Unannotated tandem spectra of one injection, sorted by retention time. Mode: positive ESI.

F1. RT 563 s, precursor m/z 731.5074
strong (>30%): 195.0094
medium (5-30%): 731.5052 537.5025 538.5070 176.9958 125.1368 186.1338 102.0693 380.2656 577.4956 211.8065 467.3211 612.4386 233.1786 396.9393 539.8127 669.4572 85.1044 438.3313 219.1836 338.1529 611.9418 505.3477 185.1236 668.8144
weak (<5%): 97.0995 580.4039 641.9749

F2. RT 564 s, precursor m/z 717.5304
strong (>30%): 195.0212
medium (5-30%): 717.5334 184.9020 545.5051 523.5195 409.3889 293.2182 483.3838 329.6869 449.3444 124.0938 107.0941 524.5391 178.7925 224.1812 133.0983 140.0857 635.4463 286.8667 111.0849 289.2387 490.3584 496.3744 177.1378 562.7767 157.1400 526.4050 187.1281

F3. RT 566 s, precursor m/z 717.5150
strong (>30%): 195.0161
medium (5-30%): 717.5169 523.5050 583.9382 524.5099 545.5004 670.5043 291.2528 111.1288 179.1428 197.0230 411.2938 409.2876 430.6591 401.2444 102.0707 373.2560 656.4824 133.1026 207.2294 435.2091 403.7690 435.3062 108.0921 163.8540 409.3729 95.0883 505.3799

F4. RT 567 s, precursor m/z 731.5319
strong (>30%): 195.0165
medium (5-30%): 537.5233 731.5255 435.9827 133.0956 559.5067 180.1223 538.5239 81.0773 164.8904 493.8168 355.2651 507.0648 225.1649 525.3911 224.1846 403.2237 351.7516 99.0876 186.1864 283.2146 583.9191 151.1539 523.3676 450.0583 648.7847 261.1656 109.1212

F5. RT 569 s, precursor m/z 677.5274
strong (>30%): 677.5294
medium (5-30%): 675.4561 117.0956 177.7844 675.4943 102.0745 184.8970 487.4940 186.1371 448.3402 440.6535 494.3565 674.2252 466.8249 380.2735 127.0444 146.1007 451.3465 583.4192 110.0789 363.8878 158.1373 382.9208 148.9815 108.0898 415.2654 439.3191 495.8472

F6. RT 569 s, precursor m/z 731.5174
strong (>30%): 195.0137
medium (5-30%): 731.5201 176.9986 109.1081 537.5168 429.3110 117.0955 239.2439 438.3041 175.1407 566.3715 232.1865 207.1549 131.0926 638.1337 153.1179 728.5306 157.1165 554.4324 425.2663 493.6908 115.0435 107.9720 409.2874 496.3431 292.8657 371.7532 239.1475

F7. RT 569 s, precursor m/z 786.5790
strong (>30%): 786.5787
medium (5-30%): 186.1325 124.0893 244.1817 233.1828 157.1106 505.3500 554.3889 619.4308 496.3409 215.1544 342.7426 497.3506 146.0983 305.8945 409.2856 670.4991 448.6517 747.4990 571.4023 737.5216 184.1355 482.9966 498.6844 258.9332 581.4012 777.5861 505.3783

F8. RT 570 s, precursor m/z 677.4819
strong (>30%): 677.4879
medium (5-30%): 117.0901 156.9594 124.0858 467.7102 245.1362 658.7560 157.1039 631.7264 443.1380 168.1068 239.1310 439.8411 554.3666 569.8746 439.2784 458.2956 526.3447 186.1225 438.7786 166.0866 359.1324 591.0332 377.2651 409.7577 575.7027 646.0515 674.7713

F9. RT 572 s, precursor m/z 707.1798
strong (>30%): 707.1787 195.0050
medium (5-30%): 537.4979 361.0328 357.0703 705.4714 284.8138 343.2190 554.8718 429.2923 703.5424 159.1458 299.2626 161.1054 349.1842 146.0943 173.0940 284.8718 311.9985 409.2746 507.3386 169.1207 562.0266 97.1057 168.1140 550.3622 454.7284 493.2570

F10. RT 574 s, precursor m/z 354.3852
strong (>30%): 354.3847 284.3044
medium (5-30%): 96.9273 131.1063 126.0629 189.1212 144.1444 271.1407 186.1904 207.7813 217.0897 88.1164 116.1145 149.0882 202.0756 190.9051 259.1848 200.2063 339.2449 352.3764 282.2892 311.3689 313.2801 352.2209 316.2073 158.1571 213.1135 169.0229

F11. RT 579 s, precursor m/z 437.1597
strong (>30%): 437.1603 167.9772 133.0882 95.0772 215.0846 269.1609 157.0462 87.0404 277.1275 346.7703 121.0494 155.0620 435.3231 302.1911 376.9815
medium (5-30%): 158.9501 174.0019 112.1094 209.0577 153.0782 395.2529 359.2103 105.0592 390.2615 163.1376 237.0949 261.1561 184.8783

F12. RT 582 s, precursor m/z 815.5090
strong (>30%): 815.5066
medium (5-30%): 233.1638 157.0920 447.2621 115.0670 409.7410 124.0708 563.3374 291.1884 395.8962 590.0236 496.3148 195.1425 183.0992 499.5561 166.0913 114.0285 300.6708 149.0762 554.3228 667.5071 137.0991 495.2645 153.0882 460.7745 479.2663 596.0262 210.1002

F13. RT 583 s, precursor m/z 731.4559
strong (>30%): 194.9960
medium (5-30%): 389.2320 584.3699 117.0840 467.2819 175.1270 273.1573 380.2184 731.4499 155.0837 157.1029 599.8485 409.2522 151.0821 551.3354 371.2324 473.9543 212.1307 291.7903 429.2686 111.1139 456.2706 135.1176 503.3222 469.4642 720.9402 232.1180 96.9558

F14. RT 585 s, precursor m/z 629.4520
strong (>30%): 629.4529
medium (5-30%): 409.2378 545.3528 583.8804 96.0622 467.9429 293.1237 454.9364 269.8135 487.2917 554.8318 498.3192 564.9904 583.3658 590.0304 160.0291 189.1021 153.0924 206.1217 487.7939 438.2654 621.3827 151.0797 389.2314 362.8937 437.2614 583.3309 273.1623

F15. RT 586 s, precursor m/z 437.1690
strong (>30%): 437.1724 270.3010 233.0670 184.8853 214.2400 205.1072 119.0771 186.2102
medium (5-30%): 140.0607 243.2800 242.2782 435.2989 153.1168 268.1418 203.0285 185.8821 309.1641 402.0984 278.1088 321.0162 137.0493 163.1395 136.0481 417.1719 157.8411 337.1634 200.9012 321.1623

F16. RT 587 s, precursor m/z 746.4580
strong (>30%): 194.9917 746.4649
medium (5-30%): 196.0004 525.3182 554.3377 551.4714 679.4097 670.9148 380.2191 743.7302 447.2778 123.1124 641.8928 198.1047 210.1052 373.1458 707.1174 505.3122 513.3259 355.8110 490.0410 573.4593 421.2474 180.0927 735.6699 184.1030 306.1968 409.2010

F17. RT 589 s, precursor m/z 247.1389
strong (>30%): 124.0739 148.0717
medium (5-30%): 83.0342 123.0127 140.0402 216.1425 209.0734 107.0481 165.0942 113.0673 204.0595 83.0505 110.0836 125.0743 191.0691 161.0844 123.0700 126.0807 172.0061 125.0560 81.0625 139.8474 215.0683 125.9290 206.1120 108.0492 75.9311 163.0938

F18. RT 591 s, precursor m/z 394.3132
strong (>30%): 394.3133
medium (5-30%): 134.0854
weak (<5%): 322.2265 323.2329 135.0875 324.2356 106.0555 282.1968

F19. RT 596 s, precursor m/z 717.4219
strong (>30%): 194.9908
medium (5-30%): 523.4362 95.0782 717.4222 524.4393 157.0948 554.3405 176.9833 197.1043 525.3105 195.9928 475.2130 99.0767 496.2902 525.4338 693.4290 397.2211 151.0732 667.3790 117.0843 223.7926 243.1365 627.8794 681.4359 503.9645 262.8177 545.4186 118.0910

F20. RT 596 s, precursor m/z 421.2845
strong (>30%): 421.2830
medium (5-30%): 365.2241 366.2289 419.2513 375.6963 124.1107 178.2099 367.2255 90.9708 211.0811 382.3916 419.1814 331.2693 277.7218 51.9411 315.1740 321.1196 158.9504 193.7870 253.0995 364.4006 338.1574 364.1540 419.2832 363.3009 405.1978 199.1394 253.1501

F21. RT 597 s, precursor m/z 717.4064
strong (>30%): 194.9856
medium (5-30%): 523.4271 717.4062 115.0641 409.2218 313.1776 380.7091 553.3090 87.0362 109.0915 149.0752 131.0756 157.1084 524.4345 496.7834 285.7831 419.9004 493.1982
weak (<5%): 158.9567 525.3228 553.5100 682.0427 143.0597 339.1811 97.9282 342.1823 715.4048 221.1042

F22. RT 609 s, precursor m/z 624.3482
strong (>30%): 621.9578
medium (5-30%): 539.9426 477.9334 393.9244 331.9155
weak (<5%): 540.9464 475.9420 455.9349 557.9528 415.9182 621.3563 248.9519 457.9416 186.9426 624.3442 125.9752 99.9823 622.0757 289.9129 351.9208 352.9066 380.1902 274.9004 245.9051 288.8992 329.9206 102.9936 349.9242

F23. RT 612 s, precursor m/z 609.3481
strong (>30%): 609.3448
medium (5-30%): 409.7880 118.0866 371.2021 322.1802 354.9426 467.2732 117.0808 443.3065 447.2392 339.0985 345.1911 274.9844 333.0602 381.1334 219.9522 255.0380 373.1948 573.2504 116.0709 138.8940 312.9631 233.1546 435.2242 562.7804 327.1876 384.1897 96.9102

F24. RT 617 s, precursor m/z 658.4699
strong (>30%): 658.4683 175.1395 124.0854 429.8008 641.4597 371.2492
medium (5-30%): 389.2700 519.4689 80.0582 583.4014 563.4107 342.7854 146.0947 183.1175 439.3072 574.1381 273.1910 614.8576 183.1453 435.3287 149.0798 186.1492 214.1440 377.9236 420.2924 556.8787 641.9781 655.5002

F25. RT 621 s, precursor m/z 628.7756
strong (>30%): 628.7774
medium (5-30%): 387.2416 331.2162 621.4274 449.7910 409.2694 351.2712 117.0990 445.2911 186.1272 269.1372 167.8529 277.0077 358.9319 525.1212 350.2325 175.1340 382.3554 355.9928 389.2567 158.9770 252.0477 195.9911 344.2278 222.0167 378.1996 589.4199 626.5458

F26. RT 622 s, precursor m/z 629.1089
strong (>30%): 629.1077
medium (5-30%): 115.0771 496.3438 273.2000 101.0963 582.4042 322.2112 626.9545 233.1817 538.3650 136.0844 342.2283 435.2930 271.1665 497.1024 139.0761 255.0563 345.2432 611.4025 525.3643 380.2518 438.7965 612.9321 353.2379 389.2529 448.9823 215.1514 312.1953

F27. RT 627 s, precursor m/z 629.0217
strong (>30%): 629.0229
medium (5-30%): 438.2466 627.2560 447.2376 505.2702 390.2027 496.2636 342.6817 331.0366 380.1881 157.0888 467.7578 237.1276 525.3414 115.0656 162.9779 584.3409 626.8438 555.3830 343.1897 372.2035 609.5949 617.8434 233.1529 319.1344 374.2042 468.2672 80.9395

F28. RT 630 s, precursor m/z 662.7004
strong (>30%): 662.7028
medium (5-30%): 255.0299 525.2834 409.7210 99.0705 247.1250 658.3700 102.0564 315.1844 604.8088 183.0836 460.2438 460.7487 199.0721 215.1317 237.1378 622.5804 515.2860 380.6966 525.2229 155.0461 660.1555 267.9972 321.1660 157.0850 371.1884 401.7133 502.5939

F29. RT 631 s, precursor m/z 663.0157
strong (>30%): 663.0159 215.1102 660.3726 380.1869 659.8221 313.1447 518.7595 467.2305 661.3594 233.1402 659.3632 612.3114
medium (5-30%): 506.5828 561.6173 596.3279 175.1109 352.8476 554.7748 146.0809 227.9190 374.2503 420.1908 431.2189 124.0643 186.0942 247.1680 367.1624 525.2721

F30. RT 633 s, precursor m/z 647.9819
strong (>30%): 647.9750
medium (5-30%): 214.0958 447.2075 115.0500 380.1703 409.6911 438.1966 190.0904 267.1343 622.3046 400.1755 353.1553 108.0681 554.3143 157.0725 186.0862 612.8052 351.1591 641.2842 252.1147 90.0415 396.1756 408.7041 640.2980 327.1629 357.8287 409.1813

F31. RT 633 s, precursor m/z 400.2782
strong (>30%): 400.2782
medium (5-30%): 384.2454 398.2469
weak (<5%): 380.2357 120.0685 216.0548 266.1216 315.1177 80.9325 331.9018 345.1218 82.9912 397.2208 101.0418 189.0914 230.0985 286.1246 95.0414 173.1018 213.0762 154.0629 344.1576 233.0311 381.9945 151.0114 398.3229 83.9373 169.0254

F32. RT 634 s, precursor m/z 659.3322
strong (>30%): 659.3276
medium (5-30%): 134.9530 409.1847 374.1565 458.2119 179.0999 371.1662 438.1907 657.3104 526.2623 469.9704 583.7812 656.5869 351.1485 607.2740 640.4841 421.1910 431.1994 94.0518 634.8040 333.9510 344.1476 410.1842 451.2014 466.9889 187.0551 450.2139 467.2079

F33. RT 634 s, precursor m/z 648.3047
strong (>30%): 648.3068
medium (5-30%): 467.2074 467.7073 621.2960 255.1089 409.6804 380.6674 496.2212 447.2109 645.4843 389.1577 583.7577 564.9323 153.0716 390.1700 602.9307 157.0945 197.0801 554.7570 595.5929
weak (<5%): 389.2047

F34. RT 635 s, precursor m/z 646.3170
strong (>30%): 505.2301 409.1776 487.2235 554.2488 467.2149 429.1917 380.1738 603.2831 447.1994 157.0804 186.0882 438.2050 342.1503 489.6854 102.0425 435.5244 327.1642 253.0938 371.1633 564.2599 387.9078 506.2271 563.2576 331.1335 389.1736 474.2296 215.0969 366.1383

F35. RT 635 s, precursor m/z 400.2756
strong (>30%): 400.2727
medium (5-30%): 299.3683 317.0660 339.0862 398.6651 162.9677 270.1851 176.0710 176.9398 284.1877 398.2247 341.1426 354.9329 173.0953 273.1073 296.2297 192.0785 309.1209 355.1346 398.1292 133.0625 395.0261 116.9645 229.0427 253.0859 330.0045 360.0894 156.1040

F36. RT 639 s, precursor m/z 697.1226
strong (>30%): 697.1180
medium (5-30%): 175.1140 596.0316 447.3153 679.4400 351.7197 255.1508 445.2827 525.3425 107.0676 611.1125 115.0725 146.0880 429.2665 419.2492 647.9024 475.7806 648.4468 418.7348 487.3099 124.0804 514.3154 572.3407 108.0862 648.7545 436.0023 495.3072 371.2325

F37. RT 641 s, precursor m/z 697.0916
strong (>30%): 697.0907
medium (5-30%): 401.2234 505.3085 641.3951 525.8083 482.2885 273.1733 429.2490 446.2496 166.1170 366.2166 446.4983 493.3025 170.1068 158.9554 244.1510 321.1841 396.2381 575.3884 343.8581 410.2471 531.2970 389.2283 409.2565 351.2042 435.2538 620.3605 682.0793

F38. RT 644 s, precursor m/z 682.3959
strong (>30%): 682.3988
medium (5-30%): 400.2174 351.7013 468.2841 680.3853 438.7525 410.2250 505.2771 679.3901 363.8569 371.1932 205.7620 420.2583 525.2961 487.2773 660.7939 651.5927 185.0969 186.1046 617.4956 165.0625 169.0887 453.7452 489.2885 612.3544 501.1530 525.3345 342.1808

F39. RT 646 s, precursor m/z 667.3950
strong (>30%): 667.3944
medium (5-30%): 289.1368 438.7589 641.3707 404.2209 173.1080 231.1204 351.8846 665.3760 447.2602 649.7295 97.0568 193.9958 540.3175 574.3443 663.8510 342.1937 529.6462 190.1088 496.2959 151.0845 387.1908 603.3685 613.3755 253.1444 400.2421 588.3362 612.3668

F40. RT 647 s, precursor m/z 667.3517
strong (>30%): 667.3525
medium (5-30%): 447.2284 409.7157 390.1959 108.0684 377.2456 539.3231 621.3316 438.2167 389.1967 662.7396
weak (<5%): 417.1784 105.0622 639.8163 568.5133 633.3217 638.6554 663.8556 117.0714 357.1509 525.2944 554.2933 448.2305 455.5575 351.1752 403.6842 584.8188 307.9024

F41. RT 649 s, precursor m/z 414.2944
strong (>30%): 414.2919
medium (5-30%): 299.1344 325.1586 334.0794 118.9477 378.2214 325.0655 345.1762 347.1200 321.1958 116.0326 209.9779 264.0094 275.1509 379.2465 197.9484 237.2458 311.1688 220.9506 279.1300 411.2211 370.2177 369.1877 136.0847 230.0240 303.9218 358.0896 178.8639

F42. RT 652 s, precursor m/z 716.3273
strong (>30%): 716.3247 194.9617
medium (5-30%): 714.3167 583.2684 175.0943 177.0823 699.3256 371.1600 429.1885 641.7874 493.5513 389.1685 183.0677 195.0646 124.0557 662.4365 712.3206 558.7370 624.9447 409.1989 99.0591 464.8668 636.2753 712.6920 117.0630 526.5599 667.6383 496.2194

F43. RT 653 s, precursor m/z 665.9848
strong (>30%): 496.2318 663.8029 380.1561 233.1271 175.0962 525.2479 612.7634 642.4725 663.5373 409.6889 291.1697 186.0814 437.1796 466.7114 167.1993 468.1984 585.5793 467.6928 563.2495 115.0508 288.1285 426.7183 621.2749 373.1562 438.1820 649.8848 557.2345

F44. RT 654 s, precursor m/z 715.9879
strong (>30%): 715.9835 194.9580
medium (5-30%): 713.8300 667.9718 474.2049 496.7216 361.1336 448.1880 583.7653 647.9452 553.3142 415.8344 641.7994 714.0735 305.7988 525.2286 351.1456 482.2987 429.5032 551.2495 351.6551 512.5515 586.7487 220.9503 317.1219 545.5753 554.7458 247.7701

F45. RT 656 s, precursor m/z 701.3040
strong (>30%): 701.2998 699.2900 380.1599 371.1463
medium (5-30%): 699.5580 698.7858 409.1562 117.0637 351.1481 87.0256 416.4942 175.0856 338.8068 196.0900 547.7335 496.1937 426.2128 441.1052 699.7766 438.1497 605.2474 546.8779 697.3391 699.0541 671.2695 688.0435 572.8990 632.9213

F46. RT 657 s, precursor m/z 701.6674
strong (>30%): 701.6661
medium (5-30%): 409.1819 389.1740 124.0597 255.1013 672.2701 699.3271 415.8511 454.8769 699.2439 157.0991 215.1078 157.0792 638.6000 685.5441 137.0753 506.5700 277.1200 496.7224 621.2977 226.9121 379.1691 410.1856 688.5713 117.0700 661.3322 691.3333 699.8193

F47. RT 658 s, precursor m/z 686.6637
strong (>30%): 686.6643
medium (5-30%): 612.2884 389.1724 183.0751 175.0990 583.7804 484.2772 228.7862 373.1555 496.2233 474.8879 631.3526 438.2020 674.8345 390.8454 652.3362 351.6559 408.1747 493.9245 409.6770 473.2346 484.8766 342.1268 380.1754 493.8865 343.1438 671.3021 379.1839

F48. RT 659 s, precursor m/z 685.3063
strong (>30%): 685.3006
medium (5-30%): 387.1602 157.0717 680.3327 244.1220 468.2149 622.3166 679.3271 380.1677 389.1770 342.1525 371.1603 409.1815 115.0524 215.1038 553.2651 482.2017 583.2745 435.1926 454.8788 583.7756 585.2722 621.1950 312.1262 392.1826 351.1516 221.0921 582.7647

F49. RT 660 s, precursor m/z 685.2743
strong (>30%): 685.2741
medium (5-30%): 409.6750 496.2133 233.1248 679.2892 525.2281 313.1243 438.6986 447.1823 516.7177 117.0620 380.6625 505.2043 445.1724 531.9070 670.7879 576.7447 671.9011 147.0650 584.5854 429.1877 467.6743 517.2527 682.3383 547.7350 157.0668 449.1919

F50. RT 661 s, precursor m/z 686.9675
strong (>30%): 686.9647
medium (5-30%): 685.2599 380.1563 505.2050 453.1862 496.2055 467.1879
weak (<5%): 331.1176 409.6645 438.1837 215.0936 555.2377 547.7402 447.1804 661.8091 684.0762 459.1865 511.2693 372.8085 563.2468 290.1183 568.5468 679.3260 448.8426 615.2417

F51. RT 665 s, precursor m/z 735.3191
strong (>30%): 735.3233 686.9768
medium (5-30%): 409.1671 686.6163 687.3046 138.0706 438.2017 709.7111 699.2939 210.0721 503.4613 678.7734 233.1200 435.8539 512.8798 153.0516 372.1559 652.5516 186.0796 260.8548 287.9548 525.2167 273.1214 554.7495 477.1874 635.9383 606.2655 577.2153

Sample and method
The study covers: Staphylococcus aureus, Staphylococcus haemolyticus, Acinetobacter pittii, Pantoea conspicua
Instrument: maXis
Material: bacterial isolate extract
Extract: 50% methanol
Method: C18 reversed phase, positive mode, maXis Impact
Project: Metabolome vs Metagenome Project
Tags: Bacteria, ISS
Repository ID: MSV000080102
